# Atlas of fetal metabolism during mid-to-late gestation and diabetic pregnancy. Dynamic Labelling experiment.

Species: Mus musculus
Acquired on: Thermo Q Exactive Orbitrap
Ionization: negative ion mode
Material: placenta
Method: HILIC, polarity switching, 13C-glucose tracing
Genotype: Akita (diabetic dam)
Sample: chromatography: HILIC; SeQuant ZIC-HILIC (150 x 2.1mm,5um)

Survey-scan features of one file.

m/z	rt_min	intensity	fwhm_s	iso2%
498.7982	22.34	1.9e4	20	-
542.7889	22.34	1.6e4	20	-
94.9947	22.34	1.5e4	43	-
416.8519	22.39	4.0e4	36	-
343.8689	22.39	2.4e4	26	-
342.8713	22.39	2.4e4	26	-
185.1105	22.39	1.7e4	95	-
382.8638	22.45	5.4e4	33	-
482.8225	22.45	4.1e4	29	-
120.9950	22.45	2.6e4	72	-
449.8335	22.51	1.6e4	20	-
355.8773	22.56	3.5e4	26	-
448.8353	22.56	2.7e4	16	-
340.9078	22.56	2.4e4	23	-
588.7862	22.56	2.0e4	23	-
422.8564	22.56	1.7e4	13	-
488.8266	22.61	3.6e4	23	-
170.1001	22.61	3.1e4	102	-
406.8793	22.61	2.8e4	20	-
434.8529	22.61	2.3e4	20	-
92.0319	22.61	1.8e4	16	-
93.0444	22.61	1.8e4	98	-
106.0476	22.61	1.5e4	128	-
154.0244	22.67	2.4e4	184	-
138.0545	22.67	2.2e4	187	-
456.8328	22.67	1.9e4	13	-
178.0719	22.67	1.7e4	46	-
134.9840	22.72	1.4e5	57	-
115.0498	22.72	5.1e4	197	-
149.0535	22.72	3.7e4	184	-
478.8557	22.72	3.6e4	34	-
96.0189	22.72	2.4e4	115	-
199.0963	22.72	1.7e4	92	-
139.0134	22.78	4.7e4	138	-
386.8792	22.78	3.2e4	13	-
348.3862	22.78	3.1e4	27	-
154.0495	22.78	2.2e4	134	-
160.0614	22.78	2.1e4	265	-
632.7900	22.84	2.2e5	20	-
665.7762	22.84	2.2e5	24	-
144.9740	22.84	2.2e5	30	-
96.0076	22.84	2.0e5	145	-
152.0451	22.84	1.9e5	141	-
685.7722	22.84	1.8e5	24	-
559.8119	22.84	1.7e5	20	-
80.9637	22.84	1.5e5	200	-
200.9560	22.84	1.4e5	51	-
738.7541	22.84	1.4e5	24	-
579.8080	22.84	1.3e5	20	-
110.0233	22.84	1.3e5	174	-
127.0498	22.84	1.3e5	174	-
771.7399	22.84	1.2e5	14	-
135.0185	22.84	1.1e5	99	-
141.0291	22.84	1.0e5	148	-
85.0029	22.84	9.1e4	66	-
844.7182	22.84	9.0e4	14	-
791.7363	22.84	8.9e4	14	-
202.0721	22.84	8.5e4	190	-
176.0452	22.84	8.4e4	155	-
453.8482	22.84	6.6e4	17	-
970.6786	22.84	5.6e4	24	-
97.0029	22.84	5.5e4	89	-
194.0558	22.84	4.7e4	118	-
122.0233	22.84	4.7e4	220	-
124.0389	22.84	4.5e4	168	-
401.3679	22.84	4.3e4	27	-
207.0512	22.84	3.5e4	119	-
185.0455	22.84	3.4e4	161	-
166.0244	22.84	3.3e4	56	-
230.0672	22.84	3.1e4	158	-
156.0400	22.84	3.0e4	161	-
147.0549	22.84	3.0e4	243	-
176.0563	22.84	2.9e4	151	-
140.0338	22.84	2.9e4	118	-
72.9917	22.84	2.9e4	138	-
248.0783	22.84	2.8e4	60	-
183.0662	22.84	2.8e4	315	-
206.0670	22.84	2.8e4	83	-
113.0229	22.84	2.5e4	24	-
123.0297	22.84	2.5e4	184	-
169.0604	22.84	2.4e4	141	-
92.0240	22.90	2.2e5	148	-
150.0658	22.90	2.2e5	190	-
119.0236	22.90	2.2e5	141	-
131.0349	22.90	2.0e5	249	-
138.0294	22.90	2.0e5	99	-
121.0505	22.90	1.9e5	383	-
175.0611	22.90	1.9e5	187	-
114.0182	22.90	1.9e5	145	-
97.0393	22.90	1.9e5	145	-
118.0396	22.90	1.9e5	262	-
124.0501	22.90	1.8e5	187	-
146.0345	22.90	1.6e5	164	-
133.0393	22.90	1.6e5	168	-
166.0606	22.90	1.6e5	164	-
140.0451	22.90	1.6e5	125	-
266.9282	22.90	1.5e5	54	-
160.0501	22.90	1.5e5	164	-
133.0505	22.90	1.5e5	190	-
139.0498	22.90	1.5e5	151	-
162.0658	22.90	1.4e5	187	-
157.0506	22.90	1.4e5	275	-
187.0612	22.90	1.4e5	190	-
149.0454	22.90	1.4e5	187	-
161.0454	22.90	1.3e5	164	-
81.0444	22.90	1.3e5	226	-
72.0077	22.90	1.2e5	141	-
76.9865	22.90	1.2e5	14	-
173.0455	22.90	1.2e5	178	-
178.0608	22.90	1.2e5	128	-
120.0188	22.90	1.2e5	86	-
171.0662	22.90	1.2e5	503	-
189.0768	22.90	1.2e5	194	-
75.0073	22.90	1.2e5	191	-
191.0561	22.90	1.2e5	99	-
93.0080	22.90	1.1e5	56	-
306.9206	22.90	1.1e5	47	-
100.0025	22.90	1.1e5	24	-
149.0342	22.90	1.1e5	73	-
240.9487	22.90	1.1e5	51	-
112.0389	22.90	1.1e5	181	-
116.0239	22.90	1.0e5	168	-
159.0662	22.90	1.0e5	337	-
147.0662	22.90	1.0e5	305	-
135.0549	22.90	1.0e5	155	-
126.0294	22.90	9.5e4	76	-
151.0498	22.90	9.4e4	164	-
82.0396	22.90	9.4e4	191	-
135.0297	22.90	9.3e4	73	-
111.0549	22.90	9.0e4	187	-
94.0284	22.90	8.9e4	119	-
100.0001	22.90	8.9e4	30	-
177.0404	22.90	8.8e4	56	-
179.0561	22.90	8.8e4	151	-
138.0658	22.90	8.8e4	197	-
155.0447	22.90	8.8e4	122	-
897.6997	22.90	8.6e4	14	-
154.0607	22.90	8.5e4	141	-
144.0552	22.90	8.5e4	200	-
177.0768	22.90	8.0e4	197	-
203.0562	22.90	7.8e4	102	-
168.0400	22.90	7.4e4	109	-
193.0718	22.90	7.4e4	181	-
205.0718	22.90	7.3e4	184	-
153.0291	22.90	7.2e4	148	-
180.0401	22.90	7.1e4	79	-
372.8917	22.90	7.0e4	64	-
165.0400	22.90	6.8e4	155	-
98.0345	22.90	6.7e4	86	-
94.0032	22.90	6.7e4	30	-
108.0553	22.90	6.6e4	217	-
187.9539	22.90	6.6e4	59	-
177.9457	22.90	6.6e4	14	-
256.9258	22.90	6.5e4	44	-
100.0389	22.90	6.5e4	145	-
182.0557	22.90	6.3e4	118	-
162.0294	22.90	6.3e4	174	-
189.0405	22.90	5.9e4	76	-
201.0768	22.90	5.8e4	249	-
137.0453	22.90	5.8e4	145	-
174.0659	22.90	5.8e4	210	-
190.9536	22.90	5.7e4	17	-
147.0298	22.90	5.4e4	102	-
127.0134	22.90	5.3e4	171	-
190.0609	22.90	5.3e4	161	-
158.0345	22.90	5.3e4	171	-
190.0721	22.90	5.3e4	190	-
186.0772	22.90	5.1e4	410	-
90.0083	22.90	5.0e4	119	-
143.0448	22.90	5.0e4	105	-
101.0342	22.90	5.0e4	83	-
79.0287	22.90	4.9e4	76	-
117.0193	22.90	4.8e4	40	-
84.0077	22.90	4.7e4	138	-
227.9467	22.90	4.7e4	21	-
173.0818	22.90	4.7e4	204	-
151.0610	22.90	4.6e4	141	-
126.0182	22.90	4.6e4	138	-
204.9692	22.90	4.6e4	20	-
218.0671	22.90	4.6e4	66	-
129.0291	22.90	4.5e4	135	-
232.0828	22.90	4.5e4	60	-
217.0719	22.90	4.5e4	168	-
112.0026	22.90	4.5e4	141	-
116.0339	22.90	4.3e4	194	-
85.0393	22.90	4.2e4	73	-
199.0611	22.90	4.2e4	194	-
104.0240	22.90	4.0e4	56	-
221.0668	22.90	4.0e4	118	-
153.0655	22.90	3.9e4	96	-
754.0798	22.90	3.7e4	14	-
84.0189	22.90	3.5e4	76	-
124.0137	22.90	3.4e4	76	-
209.0667	22.90	3.4e4	73	-
192.0402	22.90	3.4e4	118	-
165.0767	22.90	3.3e4	174	-
368.3825	22.90	3.3e4	24	-
613.2958	22.90	3.3e4	14	-
196.0714	22.90	2.9e4	66	-
115.0287	22.90	2.9e4	174	-
